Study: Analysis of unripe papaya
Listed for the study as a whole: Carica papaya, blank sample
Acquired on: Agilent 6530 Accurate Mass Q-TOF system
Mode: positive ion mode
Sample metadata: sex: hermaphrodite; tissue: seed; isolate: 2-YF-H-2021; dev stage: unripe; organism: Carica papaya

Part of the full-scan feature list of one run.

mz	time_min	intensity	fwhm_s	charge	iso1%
452.321	33.18	1.8e3	11	-	-
688.516	33.20	2.1e3	5	1	41
628.370	33.20	1.3e3	10	-	-
284.329	33.22	1.2e3	5	-	-
441.304	33.23	1.8e3	1	-	-
228.198	33.23	2.4e3	3	-	-
240.131	33.23	1.4e3	6	-	-
130.050	33.24	1.5e3	8	-	-
207.159	33.24	1.2e3	10	-	-
172.096	33.25	2.0e3	10	-	-
230.245	33.26	1.3e3	21	-	-
428.251	33.28	1.2e3	3	-	-
270.171	33.29	1.2e3	2	-	-
392.180	33.30	1.9e3	5	-	-
765.354	33.30	1.9e3	5	-	-
405.296	33.31	1.4e3	25	-	-
172.133	33.31	1.2e3	3	-	-
59.057	33.32	1.9e3	25	-	-
644.487	33.33	2.3e3	8	1	44
765.855	33.33	1.5e3	5	-	-
405.300	33.34	1.5e3	4	-	-
228.197	33.36	2.2e3	2	-	-
427.312	33.38	1.3e3	9	2	44
450.352	33.38	2.0e3	2	-	-
270.169	33.38	1.6e3	21	-	-
117.091	33.39	1.2e3	19	-	-
526.422	33.40	1.3e3	9	-	-
449.326	33.40	1.2e3	11	-	-
158.152	33.42	1.2e3	49	-	-
340.389	33.42	1.7e3	2	-	-
130.049	33.42	1.3e3	8	-	-
244.186	33.43	1.2e3	3	-	-
405.297	33.45	1.5e3	5	-	-
600.464	33.46	3.1e3	8	1	42
172.095	33.46	2.1e3	8	-	-
300.990	33.47	3.3e3	8	1	22
226.176	33.47	1.2e3	6	-	-
449.324	33.48	1.2e3	1	-	-
242.246	33.50	1.7e3	10	-	-
452.318	33.50	1.7e3	1	-	-
207.160	33.50	1.3e3	13	-	-
424.358	33.51	1.3e3	13	-	-
114.090	33.52	1.9e3	41	-	-
405.295	33.52	1.4e3	4	1	41
228.195	33.54	2.5e3	11	-	-
421.316	33.56	1.3e3	3	-	-
386.147	33.57	1.2e3	3	-	-
440.352	33.57	1.2e3	7	-	-
275.255	33.57	1.4e3	12	-	-
240.132	33.57	1.2e3	3	-	-
370.128	33.58	1.4e3	5	-	-
254.245	33.58	2.5e3	8	-	-
405.297	33.58	1.8e3	24	-	-
808.375	33.58	1.6e3	3	2	76
193.143	33.58	1.3e3	8	-	-
400.165	33.59	1.7e3	5	-	-
344.311	33.59	1.5e3	7	-	-
122.095	33.59	1.2e3	29	-	-
452.321	33.59	2.0e3	28	1	35
421.320	33.59	1.4e3	8	-	-
391.279	33.60	2.6e3	2	-	-
244.190	33.60	1.2e3	13	-	-
449.331	33.60	1.2e3	3	-	-
158.081	33.62	1.2e3	7	-	-
380.333	33.62	1.9e3	11	-	-
544.450	33.62	1.3e3	16	-	-
59.058	33.63	1.8e3	14	-	-
451.358	33.63	1.3e3	5	-	-
284.328	33.64	1.2e3	12	-	-
240.131	33.64	1.3e3	9	-	-
441.300	33.66	2.2e3	13	-	-
59.055	33.67	1.6e3	1	-	-
151.097	33.67	1.4e3	11	-	-
112.086	33.67	1.4e3	25	-	-
544.451	33.67	1.3e3	4	-	-
457.268	33.68	1.2e3	14	-	-
464.357	33.68	2.0e3	6	-	-
513.413	33.68	1.6e3	7	-	-
103.955	33.70	1.2e3	33	-	-
207.160	33.70	1.2e3	11	-	-
336.308	33.71	2.9e3	11	-	-
319.281	33.71	1.7e3	6	-	-
418.292	33.72	1.7e3	5	-	-
418.297	33.74	1.3e3	2	-	-
477.363	33.74	1.2e3	17	-	-
421.322	33.74	1.4e3	4	-	-
270.169	33.75	1.4e3	7	-	-
427.366	33.76	1.3e3	10	-	-
293.172	33.76	2.7e3	6	-	-
172.097	33.76	2.5e3	9	-	-
457.270	33.76	1.3e3	4	-	-
163.037	33.76	1.2e3	5	-	-
230.247	33.77	1.2e3	4	-	-
193.142	33.77	1.3e3	5	-	-
172.095	33.78	1.9e3	4	-	-
107.070	33.78	2.4e3	12	-	-
421.318	33.80	1.6e3	12	-	-
440.355	33.80	1.2e3	12	-	-
270.170	33.81	1.5e3	10	-	-
451.356	33.81	1.3e3	12	-	-
